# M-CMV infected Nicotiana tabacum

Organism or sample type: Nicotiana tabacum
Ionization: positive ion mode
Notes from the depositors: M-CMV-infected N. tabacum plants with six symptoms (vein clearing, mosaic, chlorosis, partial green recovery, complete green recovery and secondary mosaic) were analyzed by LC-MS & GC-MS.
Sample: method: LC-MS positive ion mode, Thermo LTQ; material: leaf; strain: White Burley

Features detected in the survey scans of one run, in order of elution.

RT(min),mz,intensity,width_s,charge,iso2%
6.04,690.7,1.7e4,4,-,-
6.04,721.9,1.6e4,4,1,-
6.04,766.9,1.3e4,6,-,-
6.04,868.6,1.3e4,5,-,-
6.04,759.7,1.2e4,2,-,-
6.04,877.0,1.2e4,5,-,-
6.05,705.8,2.7e4,4,1,-
6.05,776.1,2.5e4,2,-,-
6.05,303.7,2.4e4,3,-,-
6.05,686.6,2.4e4,4,1,-
6.05,866.1,2.3e4,5,1,-
6.05,659.4,2.2e4,2,-,-
6.05,881.8,2.1e4,3,-,-
6.05,324.4,1.7e4,2,-,-
6.05,870.9,1.7e4,4,-,-
6.05,885.0,1.6e4,4,-,-
6.05,863.4,1.6e4,4,-,-
6.05,783.7,1.5e4,5,-,-
6.05,445.6,1.4e4,2,-,-
6.05,767.4,1.4e4,3,-,-
6.05,770.0,1.3e4,6,-,-
6.05,271.4,1.3e4,3,-,-
6.05,768.8,1.2e4,2,-,-
6.05,698.7,1.2e4,4,-,-
6.05,567.7,1.2e4,3,-,-
6.05,952.2,1.2e4,3,-,-
6.05,752.8,1.1e4,4,1,-
6.05,877.6,1.1e4,3,-,-
6.05,544.5,1.1e4,3,-,-
6.05,964.9,1.0e4,3,-,-
6.06,977.9,1.8e4,3,-,-
6.06,820.7,1.5e4,3,-,-
6.06,823.8,1.4e4,3,-,-
6.06,585.5,1.1e4,4,-,-
6.06,192.3,1.1e4,4,-,-
6.06,552.4,1.1e4,2,-,-
6.06,892.5,1.0e4,8,-,-
6.06,923.8,2.1e4,5,1,-
6.06,925.8,1.8e4,4,1,-
6.06,719.8,1.8e4,3,-,-
6.06,878.8,1.8e4,3,-,-
6.06,969.8,1.6e4,2,-,-
6.06,821.7,1.5e4,4,-,-
6.06,782.5,1.4e4,4,-,-
6.06,707.8,1.3e4,5,-,-
6.06,931.8,1.3e4,3,-,-
6.06,838.3,1.3e4,3,-,-
6.06,965.3,1.1e4,2,-,-
6.06,876.4,1.0e4,4,-,-
6.06,934.7,1.0e4,5,-,-
6.06,151.2,1.0e4,5,-,-
6.06,149.0,1.0e4,3,-,-
6.06,893.8,1.0e4,4,-,-
6.06,696.1,9.9e3,2,-,-
6.07,462.3,2.2e4,3,-,-
6.07,853.1,2.1e4,4,-,-
6.07,918.6,1.7e4,6,1,-
6.07,851.9,1.7e4,5,-,-
6.07,915.0,1.6e4,3,-,-
6.07,202.0,1.4e4,3,-,-
6.07,747.8,1.3e4,3,-,-
6.07,160.3,1.3e4,5,-,-
6.07,927.5,1.3e4,10,-,-
6.07,844.0,1.2e4,4,-,-
6.07,234.2,1.2e4,3,-,-
6.07,105.1,1.2e4,3,-,-
6.07,895.7,1.2e4,3,-,-
6.07,298.6,1.1e4,2,-,-
6.07,223.2,1.1e4,3,-,-
6.07,913.8,1.1e4,6,-,-
6.08,180.1,5.2e4,6,-,-
6.08,181.0,4.1e4,5,1,-
6.08,850.1,3.8e4,2,1,-
6.08,280.2,3.3e4,5,-,-
6.08,909.7,2.6e4,4,1,-
6.08,336.4,2.6e4,2,-,-
6.08,908.6,2.5e4,3,-,-
6.08,916.9,2.0e4,1,-,-
6.08,683.6,1.9e4,3,-,-
6.08,836.5,1.8e4,5,1,-
6.08,852.3,1.8e4,4,-,-
6.08,840.6,1.7e4,3,1,-
6.08,822.8,1.7e4,3,-,-
6.08,932.8,1.5e4,5,-,-
6.08,743.6,1.5e4,4,-,-
6.08,305.3,1.5e4,4,-,-
6.08,744.6,1.4e4,3,-,-
6.08,976.9,1.4e4,5,-,-
6.08,891.8,1.4e4,3,-,-
6.08,899.9,1.3e4,11,-,-
6.08,984.0,1.3e4,3,1,-
6.08,922.9,1.3e4,5,-,-
6.08,867.7,1.3e4,3,-,-
6.08,216.7,1.3e4,3,-,-
6.08,728.4,1.2e4,7,1,-
6.08,636.6,1.2e4,3,-,-
6.08,309.4,1.2e4,3,-,-
6.08,124.0,1.2e4,3,-,-
6.08,997.9,1.2e4,2,1,-
6.08,639.7,1.2e4,4,-,-
